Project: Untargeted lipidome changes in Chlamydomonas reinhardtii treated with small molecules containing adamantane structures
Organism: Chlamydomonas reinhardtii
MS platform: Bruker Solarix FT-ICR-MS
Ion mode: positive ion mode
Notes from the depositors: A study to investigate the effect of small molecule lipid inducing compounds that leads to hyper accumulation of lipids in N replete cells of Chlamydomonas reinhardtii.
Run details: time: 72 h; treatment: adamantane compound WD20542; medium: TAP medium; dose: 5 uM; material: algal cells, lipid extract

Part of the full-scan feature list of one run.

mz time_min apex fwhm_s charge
646.674 35.26 2.0e6 5 2
766.447 35.26 1.7e6 5 -
647.139 35.27 2.5e6 8 2
736.568 35.29 2.3e6 18 -
647.110 35.29 2.0e6 5 -
663.414 35.32 2.0e6 11 -
647.197 35.33 2.7e6 3 -
713.573 35.33 2.1e6 77 -
1940.774 35.37 4.7e6 11 -
804.622 35.37 1.9e6 11 -
647.163 35.38 2.2e6 5 -
796.630 35.39 4.4e6 34 1
740.589 35.39 4.3e6 7 -
766.398 35.46 1.7e6 15 -
804.627 35.54 1.8e6 14 -
1936.580 35.57 5.7e6 20 -
1940.775 35.57 4.5e6 20 -
1928.244 35.57 4.3e6 20 -
712.567 35.57 3.9e6 12 1
646.611 35.62 1.9e6 5 -
740.589 35.65 3.4e6 25 -
736.553 35.73 1.8e6 8 -
1932.403 35.74 5.1e6 20 -
712.568 35.74 4.0e6 18 -
1924.103 35.74 3.2e6 32 -
647.040 35.74 2.2e6 6 -
647.068 35.78 2.8e6 9 2
646.602 35.78 2.2e6 6 -
647.537 35.79 2.3e6 8 -
647.009 35.82 2.4e6 5 -
647.476 35.82 2.0e6 9 -
736.566 35.84 2.0e6 60 -
764.623 35.88 2.8e6 5 -
1944.945 35.89 2.9e6 4 -
1944.931 35.92 3.1e6 45 -
647.016 35.96 2.0e6 7 -
1928.192 35.97 4.2e6 25 -
736.550 35.97 1.7e6 11 -
738.608 35.98 7.3e6 53 -
740.587 35.98 2.8e6 39 1
712.566 35.98 2.7e6 45 -
804.586 35.98 1.8e6 93 -
1932.349 36.03 5.1e6 19 -
646.482 36.04 2.3e6 10 -
739.612 36.05 3.4e6 3 -
712.544 36.06 2.3e6 13 -
804.621 36.06 2.3e6 39 -
1940.720 36.11 4.6e6 19 -
1936.525 36.17 5.7e6 19 -
646.469 36.18 2.6e6 5 -
646.946 36.18 2.1e6 6 -
646.003 36.18 2.0e6 5 -
765.589 36.26 2.2e6 7 -
646.498 36.27 1.9e6 10 -
1932.354 36.29 4.9e6 22 -
646.527 36.33 2.6e6 5 -
646.557 36.34 1.7e6 8 -
646.574 36.35 2.0e6 3 -
646.109 36.35 1.8e6 2 -
712.545 36.43 2.0e6 5 -
1940.720 36.44 4.5e6 28 -
1924.059 36.46 2.8e6 17 -
804.621 36.47 2.3e6 44 -
646.482 36.49 2.2e6 3 -
646.513 36.58 2.0e6 3 -
1928.201 36.59 4.1e6 17 -
1936.535 36.61 5.6e6 17 -
1944.918 36.67 2.9e6 7 -
646.436 36.67 2.3e6 3 -
646.903 36.67 1.9e6 5 -
646.463 36.68 2.4e6 9 -
765.595 36.70 1.7e6 24 -
646.861 36.71 2.3e6 6 -
645.927 36.71 2.0e6 6 -
764.621 36.71 2.0e6 15 -
1924.025 36.76 3.0e6 25 -
1936.500 36.82 5.5e6 25 -
1928.165 36.88 4.2e6 25 -
1944.907 36.88 2.9e6 17 -
646.380 36.90 1.9e6 5 -
739.549 36.92 2.6e6 13 -
736.565 36.92 1.7e6 43 1
663.394 36.97 1.9e6 88 -
1936.473 37.07 5.7e6 7 -
1940.667 37.07 4.5e6 7 -
1923.997 37.07 2.9e6 7 -
804.613 37.07 1.8e6 3 -
1932.350 37.11 5.0e6 6 -
765.598 37.12 1.8e6 25 -
1940.714 37.13 4.5e6 11 -
1944.938 37.15 3.0e6 6 -
646.221 37.16 2.6e6 4 -
764.583 37.16 2.2e6 15 -
1936.517 37.17 5.6e6 11 -
739.549 37.17 1.9e6 9 -
804.622 37.19 1.9e6 9 -
1924.017 37.26 3.0e6 46 -
645.725 37.26 1.7e6 7 -
1924.025 37.27 2.9e6 9 -
646.610 37.29 2.1e6 11 -
